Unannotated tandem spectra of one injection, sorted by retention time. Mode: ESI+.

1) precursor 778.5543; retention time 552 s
146.980 (32), 184.071 (100), 185.069 (15), 361.262 (16), 387.280 (44), 389.294 (22), 392.283 (22), 577.504 (15), 599.484 (19), 723.473 (25)

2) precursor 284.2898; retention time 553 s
119.085 (10), 128.109 (8), 134.095 (6), 149.091 (11), 187.067 (7), 202.870 (8), 228.229 (8), 229.154 (7), 282.216 (8), 284.289 (100)

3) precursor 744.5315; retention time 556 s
111.115 (7), 184.069 (100), 263.232 (6), 267.262 (9), 308.286 (7), 339.283 (8), 603.517 (73), 604.521 (50), 605.531 (61), 606.535 (26)

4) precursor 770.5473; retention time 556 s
138.053 (29), 168.062 (19), 184.069 (100), 186.072 (18), 204.083 (45), 264.262 (44), 518.478 (15), 536.489 (17), 629.530 (27), 631.544 (16)

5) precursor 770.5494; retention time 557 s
138.052 (35), 168.061 (18), 184.070 (100), 186.072 (29), 204.083 (64), 264.263 (43), 518.480 (28), 536.489 (15), 629.532 (45), 630.533 (20)

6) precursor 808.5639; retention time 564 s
146.980 (100), 184.071 (29), 603.520 (27), 604.523 (10), 625.501 (57), 626.505 (25), 627.509 (6), 749.491 (43), 750.493 (21), 808.563 (73)

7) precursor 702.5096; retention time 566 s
121.098 (11), 135.113 (11), 184.067 (39), 279.256 (11), 311.243 (14), 313.259 (26), 339.273 (100), 340.278 (21), 364.249 (18), 506.327 (12)

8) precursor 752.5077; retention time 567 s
119.079 (14), 121.094 (15), 184.062 (55), 269.204 (13), 294.302 (11), 307.279 (11), 361.250 (100), 362.253 (30), 363.260 (16), 392.264 (28)

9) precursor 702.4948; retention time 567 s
95.081 (14), 184.063 (35), 247.227 (17), 266.264 (17), 279.249 (32), 313.255 (40), 339.267 (100), 340.268 (41), 364.235 (32), 365.237 (24)

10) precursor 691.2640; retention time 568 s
124.037 (5), 169.009 (4), 184.064 (11), 186.073 (5), 204.076 (6), 264.247 (4), 283.092 (5), 313.259 (5), 521.495 (6), 691.269 (100)

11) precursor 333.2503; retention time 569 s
105.063 (55), 107.077 (51), 119.076 (32), 121.093 (100), 133.090 (38), 135.106 (69), 149.124 (28), 161.119 (34), 221.131 (27), 333.247 (43)

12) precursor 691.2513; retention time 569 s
126.046 (6), 184.059 (20), 252.251 (6), 264.245 (7), 282.257 (6), 293.191 (8), 327.206 (6), 369.378 (6), 518.443 (8), 691.249 (100)

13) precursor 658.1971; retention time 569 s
126.046 (24), 138.044 (19), 144.056 (16), 168.054 (17), 171.105 (10), 186.059 (36), 204.068 (100), 252.251 (11), 259.040 (10), 311.205 (10)

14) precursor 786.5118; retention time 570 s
124.987 (5), 184.056 (100), 185.057 (14), 786.509 (13)

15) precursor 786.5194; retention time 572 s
124.988 (5), 184.057 (100), 185.059 (14), 786.517 (13)

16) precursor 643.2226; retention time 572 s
163.137 (3), 186.060 (3), 264.239 (2), 339.261 (3), 375.126 (4), 529.180 (3), 584.182 (3), 623.249 (5), 641.380 (3), 643.222 (100)

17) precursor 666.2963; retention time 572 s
165.967 (11), 184.055 (15), 282.249 (10), 325.716 (10), 357.872 (11), 509.575 (11), 621.241 (100), 621.968 (17), 622.241 (17), 623.241 (10)

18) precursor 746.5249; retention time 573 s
109.096 (8), 184.064 (100), 267.252 (9), 308.279 (8), 341.283 (8), 603.501 (64), 604.500 (32), 605.514 (63), 606.517 (22), 607.522 (11)

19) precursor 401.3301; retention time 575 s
109.099 (16), 149.127 (17), 159.113 (20), 163.110 (14), 175.107 (29), 184.069 (15), 201.126 (12), 211.147 (14), 383.324 (19), 401.330 (100)

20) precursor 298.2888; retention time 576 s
102.085 (11), 103.089 (3), 125.127 (3), 130.113 (4), 242.232 (3), 254.986 (3), 279.985 (3), 280.280 (6), 289.747 (3), 298.289 (100)

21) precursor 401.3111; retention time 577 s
116.967 (14), 133.092 (29), 155.077 (15), 157.089 (20), 159.108 (15), 175.097 (23), 215.131 (17), 257.169 (14), 383.303 (21), 401.312 (100)

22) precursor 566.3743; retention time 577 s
97.097 (9), 142.021 (8), 155.002 (14), 156.014 (9), 173.010 (12), 269.146 (8), 389.005 (9), 425.367 (100), 426.373 (23), 564.398 (9)

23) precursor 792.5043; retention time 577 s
184.061 (100), 185.064 (22), 186.066 (11), 267.250 (4), 341.280 (5), 352.257 (5), 605.504 (50), 606.508 (24), 607.509 (5), 789.550 (4)

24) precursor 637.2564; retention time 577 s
147.107 (9), 239.030 (9), 336.999 (31), 393.057 (39), 525.141 (42), 526.143 (9), 581.199 (100), 582.201 (40), 583.205 (10), 637.257 (36)

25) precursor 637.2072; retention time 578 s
147.096 (9), 336.973 (37), 393.027 (43), 394.030 (7), 469.046 (9), 525.100 (40), 526.103 (11), 581.153 (100), 582.155 (31), 637.206 (35)

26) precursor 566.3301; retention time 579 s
123.100 (9), 154.992 (10), 172.996 (13), 264.232 (9), 309.207 (8), 394.337 (18), 413.243 (9), 425.334 (100), 426.339 (36), 505.287 (8)

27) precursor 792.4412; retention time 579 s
124.983 (3), 184.046 (100), 185.049 (22), 186.051 (12), 265.213 (4), 267.227 (3), 352.232 (6), 605.457 (45), 606.459 (23), 607.460 (7)

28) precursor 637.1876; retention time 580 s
147.091 (9), 336.962 (40), 393.014 (39), 394.016 (6), 469.029 (7), 525.082 (40), 526.085 (10), 581.134 (100), 582.137 (30), 637.186 (28)

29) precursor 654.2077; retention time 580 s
336.961 (14), 393.011 (29), 525.081 (28), 526.084 (6), 581.133 (100), 582.136 (37), 583.136 (9), 637.185 (74), 638.188 (26), 639.190 (7)

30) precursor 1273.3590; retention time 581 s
525.081 (4), 581.134 (32), 582.136 (11), 637.186 (100), 638.188 (29), 639.191 (6)

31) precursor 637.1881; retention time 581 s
147.091 (11), 336.962 (47), 393.013 (56), 394.016 (7), 469.029 (10), 525.081 (45), 526.084 (11), 581.134 (100), 582.136 (34), 637.186 (27)

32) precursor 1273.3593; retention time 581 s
525.079 (4), 581.133 (35), 582.136 (13), 583.139 (2), 637.184 (100), 638.187 (33), 639.189 (7)

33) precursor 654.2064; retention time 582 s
336.961 (20), 393.013 (23), 525.080 (31), 526.081 (6), 581.132 (100), 582.135 (30), 583.137 (7), 637.183 (74), 638.186 (24), 639.190 (8)

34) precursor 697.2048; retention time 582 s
336.960 (6), 393.013 (9), 525.081 (12), 581.132 (45), 582.133 (14), 583.136 (3), 637.183 (32), 638.187 (13), 659.161 (100), 660.164 (22)

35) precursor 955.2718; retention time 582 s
336.960 (4), 393.012 (7), 525.081 (11), 526.081 (4), 581.132 (69), 582.135 (25), 583.135 (6), 637.184 (100), 638.185 (39), 639.187 (9)

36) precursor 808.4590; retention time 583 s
146.961 (46), 184.047 (100), 185.049 (6), 603.444 (9), 604.443 (6), 625.423 (28), 626.423 (12), 749.396 (17), 750.398 (11), 808.460 (27)

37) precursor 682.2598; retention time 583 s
147.097 (16), 336.973 (27), 394.031 (20), 526.104 (49), 581.158 (38), 582.158 (100), 583.161 (35), 637.207 (59), 638.213 (40), 639.221 (43)

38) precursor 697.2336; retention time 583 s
336.976 (4), 393.027 (4), 525.101 (9), 581.153 (20), 582.159 (6), 583.157 (5), 637.207 (18), 638.209 (8), 659.188 (100), 660.189 (21)

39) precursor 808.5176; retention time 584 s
146.972 (93), 184.060 (100), 603.486 (26), 604.489 (11), 625.466 (72), 626.468 (28), 627.472 (6), 749.449 (39), 750.452 (19), 808.518 (67)

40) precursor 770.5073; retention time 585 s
184.060 (100), 204.072 (8), 341.281 (7), 366.110 (5), 556.483 (7), 627.482 (7), 628.487 (5), 629.499 (45), 630.501 (25), 631.516 (10)

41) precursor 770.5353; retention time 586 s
93.067 (5), 138.050 (6), 184.067 (100), 267.260 (5), 310.300 (5), 341.291 (7), 627.505 (9), 629.519 (50), 630.524 (17), 631.533 (14)

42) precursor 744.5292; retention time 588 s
109.098 (10), 184.068 (100), 265.245 (21), 306.267 (12), 308.286 (9), 341.295 (9), 603.515 (94), 604.517 (62), 605.528 (98), 606.534 (41)

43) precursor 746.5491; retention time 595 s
184.070 (100), 185.074 (11), 265.247 (7), 306.273 (10), 341.297 (10), 603.520 (67), 604.522 (33), 605.534 (66), 606.538 (27), 607.542 (9)

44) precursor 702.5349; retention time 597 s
95.089 (11), 184.072 (58), 313.272 (31), 337.268 (11), 339.286 (100), 340.290 (15), 341.287 (12), 364.257 (32), 391.277 (11), 659.278 (11)

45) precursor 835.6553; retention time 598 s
146.982 (9), 184.073 (100), 204.086 (8), 341.306 (8), 651.527 (11), 652.590 (16), 653.554 (7), 653.595 (7), 776.577 (11), 835.656 (12)

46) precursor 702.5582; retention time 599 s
135.121 (15), 184.077 (67), 266.288 (13), 279.275 (17), 311.269 (10), 313.281 (35), 339.297 (100), 340.302 (20), 364.267 (20), 365.274 (11)

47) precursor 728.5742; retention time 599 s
95.090 (22), 184.078 (58), 307.307 (36), 337.281 (100), 338.288 (42), 339.299 (77), 340.302 (42), 392.300 (29), 589.491 (25), 591.540 (21)

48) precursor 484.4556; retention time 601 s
95.089 (29), 125.101 (28), 144.110 (36), 173.093 (23), 191.187 (22), 195.027 (28), 343.334 (23), 353.276 (26), 372.166 (24), 484.455 (100)

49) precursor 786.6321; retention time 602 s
125.006 (5), 184.084 (100), 185.085 (13), 605.570 (2), 786.629 (14)

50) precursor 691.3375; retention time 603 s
139.047 (9), 168.120 (10), 183.876 (9), 184.080 (22), 199.106 (7), 260.170 (8), 283.094 (8), 475.775 (9), 551.480 (8), 691.338 (100)

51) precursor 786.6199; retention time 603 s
125.004 (4), 184.081 (100), 185.082 (14), 786.617 (14)

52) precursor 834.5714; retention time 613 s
146.980 (20), 184.071 (100), 341.298 (8), 629.537 (7), 651.518 (13), 652.586 (12), 775.504 (8), 776.577 (8), 777.572 (8), 834.572 (10)

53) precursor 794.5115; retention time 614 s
184.071 (100), 185.073 (14), 186.076 (4), 605.535 (10), 606.539 (19), 607.542 (6), 611.449 (7), 612.453 (3), 735.438 (5), 736.439 (3)

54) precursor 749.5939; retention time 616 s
124.997 (3), 184.070 (100), 185.074 (7), 186.072 (3), 307.289 (3), 361.265 (13), 392.280 (5), 605.536 (20), 606.539 (11), 607.543 (4)

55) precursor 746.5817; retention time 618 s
125.004 (3), 184.078 (100), 185.080 (5), 263.243 (3), 267.276 (4), 308.301 (4), 603.546 (28), 604.550 (12), 605.560 (27), 606.564 (13)

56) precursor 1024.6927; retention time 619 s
252.271 (12), 264.275 (96), 265.278 (27), 282.283 (23), 502.506 (24), 520.520 (100), 521.523 (40), 522.523 (12), 844.625 (9), 1006.695 (11)

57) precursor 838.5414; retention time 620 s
146.981 (26), 184.072 (100), 567.392 (16), 652.589 (12), 655.479 (16), 691.384 (19), 750.456 (18), 751.460 (12), 776.572 (10), 835.652 (11)

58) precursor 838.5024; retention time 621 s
146.974 (16), 184.063 (100), 567.363 (13), 653.563 (8), 655.449 (12), 691.349 (9), 750.416 (12), 751.430 (7), 779.435 (7), 838.496 (7)

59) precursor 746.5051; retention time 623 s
184.059 (100), 185.062 (5), 265.233 (4), 267.246 (3), 341.276 (3), 603.483 (24), 604.484 (10), 605.498 (26), 606.503 (13), 607.505 (3)

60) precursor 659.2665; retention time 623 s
146.059 (2), 184.060 (2), 186.059 (3), 204.072 (3), 264.249 (2), 339.336 (2), 443.842 (2), 484.122 (2), 600.361 (2), 659.267 (100)

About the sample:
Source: Homo sapiens
MS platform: maXis
Method: organic extract, maXis
Material: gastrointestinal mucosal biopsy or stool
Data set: Human dataset
Tags: Human, Gastrointestinal tract
